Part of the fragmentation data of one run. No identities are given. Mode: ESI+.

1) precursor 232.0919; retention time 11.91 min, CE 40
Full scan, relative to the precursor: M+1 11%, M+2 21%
75.9431[4]|107.9642[4]|229.1979[4]|232.0924[100]

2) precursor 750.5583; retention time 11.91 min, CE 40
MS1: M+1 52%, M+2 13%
88.1128[100]

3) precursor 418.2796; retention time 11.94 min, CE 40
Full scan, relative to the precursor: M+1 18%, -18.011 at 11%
88.1129[100]|176.8190[6]|240.7542[7]|301.8061[8]

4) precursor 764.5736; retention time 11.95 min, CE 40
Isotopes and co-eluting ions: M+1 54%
60.0816[9]|102.1283[100]

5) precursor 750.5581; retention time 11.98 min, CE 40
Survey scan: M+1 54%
88.1128[100]

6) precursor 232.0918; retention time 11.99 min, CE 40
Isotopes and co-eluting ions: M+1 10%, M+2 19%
61.0104[4]|118.0779[3]|172.9783[4]|232.0920[100]

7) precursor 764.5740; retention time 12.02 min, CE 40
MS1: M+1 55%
60.0817[9]|102.1283[100]

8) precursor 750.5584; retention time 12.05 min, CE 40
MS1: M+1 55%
88.1128[100]

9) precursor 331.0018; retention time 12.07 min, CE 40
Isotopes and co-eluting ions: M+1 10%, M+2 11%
57.0709[2]|88.1126[2]|98.9849[100]|100.9890[2]|102.1288[4]|113.0602[13]|174.9928[3]|176.9899[10]|290.2826[2]|301.7792[3]|301.8148[2]|302.3035[2]

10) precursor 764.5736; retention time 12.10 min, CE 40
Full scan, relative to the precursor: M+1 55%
60.0817[9]|102.1283[100]

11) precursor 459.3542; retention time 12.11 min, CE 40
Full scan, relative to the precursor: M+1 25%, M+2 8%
59.0613[100]|88.1128[10]|102.1282[6]|301.7916[8]

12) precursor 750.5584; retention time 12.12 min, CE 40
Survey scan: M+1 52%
88.1128[100]

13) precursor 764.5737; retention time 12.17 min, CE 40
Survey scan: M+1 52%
60.0817[9]|102.1283[100]

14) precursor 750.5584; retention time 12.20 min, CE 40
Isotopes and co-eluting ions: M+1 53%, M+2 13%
88.1128[100]

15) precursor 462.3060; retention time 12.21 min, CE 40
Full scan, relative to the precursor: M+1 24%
51.5127[4]|52.3466[5]|88.1129[100]|102.1283[7]|124.7623[4]|301.7871[5]

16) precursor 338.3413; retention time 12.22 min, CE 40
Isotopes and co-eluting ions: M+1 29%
55.0553[37]|57.0709[35]|67.0550[17]|69.0709[50]|71.0866[20]|81.0706[24]|83.0864[43]|86.0606[17]|95.0863[28]|97.0654[19]|97.1020[38]|111.1176[15]|114.0922[15]|135.1169[15]|301.7823[17]|303.3070[28]|321.3151[37]|338.3412[100]

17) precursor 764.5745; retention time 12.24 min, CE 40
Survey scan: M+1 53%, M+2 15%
60.0817[9]|102.1283[100]

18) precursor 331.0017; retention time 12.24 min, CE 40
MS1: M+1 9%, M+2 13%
88.1127[3]|98.9849[100]|100.9894[3]|102.1281[3]|113.0602[14]|174.9927[7]|176.9896[10]|301.7985[3]

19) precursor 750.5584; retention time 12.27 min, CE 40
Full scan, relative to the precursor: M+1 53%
88.1128[100]

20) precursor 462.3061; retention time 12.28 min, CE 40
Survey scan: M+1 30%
88.1128[100]|102.1285[5]|110.0048[4]|189.0581[4]|234.9403[4]|236.1948[4]|270.2958[3]|319.9180[4]

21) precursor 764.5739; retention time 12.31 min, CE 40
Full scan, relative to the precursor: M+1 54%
60.0817[9]|102.1283[100]

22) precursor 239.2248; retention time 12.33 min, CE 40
382.3356[72]|432.6279[81]|613.8077[81]|788.5857[75]|894.8962[79]|908.2170[80]|947.8506[74]|2595.3496[100]

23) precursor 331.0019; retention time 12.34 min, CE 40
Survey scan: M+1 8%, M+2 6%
69.0343[3]|98.9848[100]|102.1286[3]|113.0602[13]|149.0246[2]|168.0971[2]|174.9921[5]|176.9898[8]|301.7803[4]

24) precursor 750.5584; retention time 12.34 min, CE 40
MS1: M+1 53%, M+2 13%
88.1128[100]

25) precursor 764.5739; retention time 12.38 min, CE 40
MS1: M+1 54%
60.0817[9]|102.1283[100]

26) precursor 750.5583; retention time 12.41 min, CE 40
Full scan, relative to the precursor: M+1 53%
88.1128[100]

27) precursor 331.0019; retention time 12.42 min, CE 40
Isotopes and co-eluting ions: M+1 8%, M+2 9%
88.1125[3]|98.9848[100]|100.9890[3]|102.1282[2]|113.0602[13]|174.9919[5]|176.9894[9]|252.9961[2]|301.8018[3]

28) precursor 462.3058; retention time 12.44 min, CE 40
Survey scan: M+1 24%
50.3947[3]|52.4175[3]|58.0989[3]|88.1128[100]|93.3097[3]|96.5619[3]|102.1278[5]|140.6287[3]|301.7802[6]

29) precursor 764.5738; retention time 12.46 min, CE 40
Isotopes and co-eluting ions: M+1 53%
60.0816[9]|102.1283[100]

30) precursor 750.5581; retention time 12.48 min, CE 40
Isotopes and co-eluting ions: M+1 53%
88.1128[100]

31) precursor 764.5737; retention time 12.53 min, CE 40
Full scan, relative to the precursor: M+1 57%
60.0816[9]|102.1283[100]

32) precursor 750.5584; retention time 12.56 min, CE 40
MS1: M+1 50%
88.1128[100]

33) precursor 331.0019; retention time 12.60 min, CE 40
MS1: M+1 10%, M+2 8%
69.0345[2]|88.1133[3]|98.9848[100]|100.9891[2]|102.1284[4]|113.0603[15]|174.9929[6]|176.9896[11]|301.7803[3]

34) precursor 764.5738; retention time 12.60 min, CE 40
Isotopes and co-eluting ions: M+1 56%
60.0817[9]|102.1283[100]

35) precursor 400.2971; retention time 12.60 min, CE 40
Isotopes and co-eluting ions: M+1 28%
55.0649[4]|73.8907[4]|80.9473[4]|84.9966[4]|88.1129[100]|102.1285[5]|186.1464[4]|279.0717[4]|290.9780[4]|301.8015[6]

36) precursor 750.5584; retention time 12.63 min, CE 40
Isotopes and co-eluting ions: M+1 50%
88.1128[100]

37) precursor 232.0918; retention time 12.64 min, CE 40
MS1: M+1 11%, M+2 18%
74.9765[3]|232.0922[100]

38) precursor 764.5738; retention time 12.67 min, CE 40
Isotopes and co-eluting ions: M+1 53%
60.0817[9]|102.1283[100]

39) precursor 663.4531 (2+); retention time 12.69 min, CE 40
102.1285[8]|147.1170[4]|251.0474[8]|301.7951[10]|327.0783[94]|356.7804[7]|371.7682[5]|383.1406[57]|399.7603[2]|412.7691[3]|439.2038[88]|439.2719[4]|495.2666[100]|551.3292[66]|602.8677[2]|607.3916[100]|620.8986[4]|621.9106[2]|663.4537[58]

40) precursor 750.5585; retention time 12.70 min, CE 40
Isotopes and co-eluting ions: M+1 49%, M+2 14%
88.1128[100]

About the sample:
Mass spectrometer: Thermo Q Exactive HF hybrid Orbitrap
Study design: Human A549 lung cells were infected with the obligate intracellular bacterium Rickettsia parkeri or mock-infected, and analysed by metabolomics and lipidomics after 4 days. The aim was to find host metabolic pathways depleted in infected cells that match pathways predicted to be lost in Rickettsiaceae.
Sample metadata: run type: blank
Data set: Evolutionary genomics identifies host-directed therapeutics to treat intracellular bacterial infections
